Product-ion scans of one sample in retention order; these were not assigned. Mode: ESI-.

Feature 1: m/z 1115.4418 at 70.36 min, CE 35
(742.565) 999; (772.276) 602; (806.484) 420; (857.052) 610; (878.355) 129; (966.608) 188; (1057.782) 428; (1070.412) 916; (1098.307) 94

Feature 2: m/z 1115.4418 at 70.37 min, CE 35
(583.354) 262; (743.402) 488; (793.251) 149; (797.302) 774; (807.253) 274; (851.808) 202; (858.269) 342; (882.525) 265; (905.239) 541; (947.139) 134; (1055.812) 113; (1073.658) 999

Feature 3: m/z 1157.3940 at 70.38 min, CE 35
(362.093) 857; (363.135) 400; (474.420) 53; (560.280) 50; (604.120) 999; (605.283) 408; (606.267) 93; (673.062) 65; (807.920) 58; (896.067) 148; (897.411) 129; (913.816) 180; (914.642) 309; (915.425) 65; (943.686) 57; (976.887) 63; (1138.326) 208; (1139.133) 174

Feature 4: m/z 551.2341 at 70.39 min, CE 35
(181.055) 67; (213.019) 63; (257.027) 528; (275.170) 95; (291.118) 583; (308.151) 47; (309.078) 999; (343.065) 67; (351.151) 27; (385.188) 36; (421.240) 32; (429.294) 26; (455.258) 97; (473.264) 85; (499.353) 70; (507.242) 166; (517.320) 122; (533.303) 60

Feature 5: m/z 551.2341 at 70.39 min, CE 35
(257.072) 664; (258.160) 248; (275.244) 107; (291.016) 629; (292.017) 439; (309.096) 999; (310.149) 803; (344.065) 230; (385.341) 257; (422.210) 119; (456.449) 112; (474.202) 136; (500.346) 182; (508.192) 382; (517.307) 313; (518.309) 410; (533.130) 145; (534.342) 262

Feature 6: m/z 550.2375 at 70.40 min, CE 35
(172.264) 141; (256.150) 999; (289.993) 236; (308.170) 350

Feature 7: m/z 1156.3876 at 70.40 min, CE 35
(345.340) 54; (359.988) 91; (362.034) 881; (363.023) 454; (468.191) 64; (586.908) 53; (604.015) 999; (605.111) 377; (606.107) 175; (718.465) 64; (896.352) 69; (914.193) 260; (915.236) 225; (1019.267) 49; (1027.364) 55; (1112.415) 71; (1138.360) 186; (1139.336) 128

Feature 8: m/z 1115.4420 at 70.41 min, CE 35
(632.785) 648; (849.031) 999; (939.902) 645; (940.953) 775

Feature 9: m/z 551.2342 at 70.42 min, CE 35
(181.085) 95; (213.104) 106; (257.161) 388; (258.146) 230; (291.019) 459; (292.149) 426; (309.153) 999; (310.136) 562; (318.206) 68; (370.065) 67; (385.292) 81; (386.256) 81; (456.359) 138; (474.376) 199; (500.399) 126; (508.316) 158; (518.452) 285; (534.333) 271

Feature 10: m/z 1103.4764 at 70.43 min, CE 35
(634.810) 270; (755.446) 415; (792.388) 335; (811.505) 134; (875.992) 999; (889.375) 117; (909.132) 152; (921.769) 116; (927.328) 293; (939.537) 266; (965.482) 834

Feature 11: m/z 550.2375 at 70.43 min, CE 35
(479.538) 999; (533.291) 999

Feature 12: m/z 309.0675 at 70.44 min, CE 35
(128.973) 96; (144.995) 63; (161.000) 93; (179.104) 77; (180.944) 94; (213.145) 47; (257.060) 999; (274.187) 79; (275.154) 946; (291.099) 591

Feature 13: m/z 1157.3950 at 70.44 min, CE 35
(361.982) 701; (363.158) 598; (364.181) 42; (476.176) 36; (584.314) 35; (587.290) 43; (604.089) 999; (605.177) 679; (606.388) 84; (673.371) 149; (749.182) 60; (896.354) 53; (913.162) 61; (914.272) 395; (915.206) 123; (1027.525) 37; (1138.265) 244; (1139.274) 271

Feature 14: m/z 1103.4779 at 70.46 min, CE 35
(352.706) 377; (741.089) 289; (889.241) 706; (907.535) 999; (927.652) 812; (1055.736) 127; (1073.553) 616; (1085.329) 700

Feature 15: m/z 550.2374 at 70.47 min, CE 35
(358.151) 999; (536.229) 774

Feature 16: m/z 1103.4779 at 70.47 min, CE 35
(488.546) 342; (499.356) 358; (670.467) 135; (731.503) 205; (809.472) 498; (848.451) 245; (889.120) 379; (890.510) 426; (906.542) 999; (908.684) 136; (909.543) 290; (910.340) 514; (922.433) 306; (924.393) 189; (940.488) 135; (1057.784) 283; (1068.298) 120; (1073.233) 364

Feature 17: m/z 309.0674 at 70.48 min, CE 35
(129.005) 74; (145.057) 92; (161.018) 104; (179.009) 78; (181.066) 57; (213.140) 54; (257.096) 906; (275.060) 999; (290.265) 54; (291.078) 547

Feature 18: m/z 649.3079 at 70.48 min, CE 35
(213.157) 53; (257.112) 252; (274.162) 121; (275.116) 999; (309.123) 58; (373.355) 253; (605.270) 36

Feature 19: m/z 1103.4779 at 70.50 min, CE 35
(746.661) 391; (753.748) 181; (773.398) 999; (865.743) 652; (906.157) 654; (907.205) 453; (909.155) 500; (917.469) 200; (924.609) 369; (965.355) 253; (1025.422) 432; (1041.247) 411; (1042.824) 183; (1043.711) 171; (1060.213) 562; (1062.857) 149; (1073.618) 219; (1085.629) 317

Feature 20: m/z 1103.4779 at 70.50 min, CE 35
(397.301) 965; (626.284) 376; (634.927) 143; (678.426) 221; (783.642) 999; (874.326) 272; (926.492) 677; (933.473) 272; (966.359) 533; (982.572) 455; (1041.231) 236; (1056.316) 923

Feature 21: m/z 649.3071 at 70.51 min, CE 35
(213.110) 28; (256.014) 24; (257.103) 186; (274.099) 87; (275.091) 999; (309.225) 49; (373.278) 262; (605.250) 44; (631.255) 26

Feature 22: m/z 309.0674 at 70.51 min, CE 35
(128.987) 72; (144.964) 69; (160.955) 87; (179.132) 69; (180.955) 67; (213.144) 45; (256.258) 53; (257.123) 775; (275.030) 999; (291.062) 619

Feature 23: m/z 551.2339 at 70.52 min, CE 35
(257.153) 460; (258.164) 123; (259.077) 156; (291.096) 117; (292.102) 194; (293.165) 639; (309.124) 435; (310.123) 196; (311.195) 999; (387.048) 190; (473.383) 118; (499.178) 142; (509.230) 340; (517.198) 173; (519.449) 425; (521.319) 220; (533.289) 126; (535.301) 227

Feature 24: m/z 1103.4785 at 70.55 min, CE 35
(509.301) 57; (661.866) 102; (687.355) 92; (725.240) 477; (784.484) 337; (802.446) 108; (829.397) 159; (878.594) 999; (890.654) 139; (907.938) 220; (910.371) 98; (963.059) 464; (966.327) 539; (980.140) 102; (1060.619) 97; (1072.229) 108; (1086.591) 408

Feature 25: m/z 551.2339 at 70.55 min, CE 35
(257.202) 376; (258.247) 209; (277.307) 140; (291.147) 175; (292.007) 190; (293.121) 549; (309.239) 315; (310.168) 333; (311.125) 999; (344.961) 220; (387.375) 139; (389.399) 102; (457.334) 254; (501.495) 121; (509.392) 382; (519.283) 675; (521.370) 114; (535.389) 535

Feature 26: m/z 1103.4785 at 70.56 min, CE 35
(684.505) 97; (774.825) 309; (813.262) 168; (821.810) 88; (829.471) 114; (833.285) 107; (847.318) 140; (860.483) 297; (875.433) 97; (877.636) 136; (909.329) 146; (911.587) 368; (967.628) 336; (1043.267) 327; (1057.609) 999; (1083.447) 447; (1086.244) 991; (1087.451) 413

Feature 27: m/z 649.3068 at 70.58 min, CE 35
(213.126) 33; (257.126) 209; (258.105) 29; (275.078) 999; (276.191) 195; (309.193) 57; (373.304) 163; (374.311) 118

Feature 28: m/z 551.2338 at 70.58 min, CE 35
(181.140) 122; (257.163) 313; (258.181) 117; (259.063) 185; (275.057) 191; (292.227) 168; (293.056) 301; (309.080) 216; (310.294) 409; (311.170) 734; (387.260) 111; (457.331) 111; (473.273) 77; (501.242) 212; (509.434) 398; (517.378) 177; (519.299) 999; (535.190) 162

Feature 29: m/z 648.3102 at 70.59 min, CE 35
(212.126) 32; (256.073) 193; (273.065) 35; (274.082) 999; (275.178) 88; (276.145) 41; (308.262) 28; (373.329) 367; (588.492) 50; (602.480) 30; (630.092) 72; (630.858) 21

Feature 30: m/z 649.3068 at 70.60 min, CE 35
(213.093) 30; (256.992) 260; (258.136) 73; (259.004) 42; (275.140) 999; (276.057) 431; (277.164) 82; (309.157) 61; (310.285) 21; (311.265) 28; (373.282) 39; (374.333) 109; (375.444) 148; (487.333) 26; (513.273) 111; (589.463) 21; (607.216) 52; (633.343) 30

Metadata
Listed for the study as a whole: Petroselinum crispum, blank sample
Instrument: LTQ-FT (Thermo Fisher Scientific)
Sample: organism: Petroselinum crispum; cultivar: Paramount; treatment: cultivation shelf grown, 15N labeled
Project: LC-MS analysis of parsley
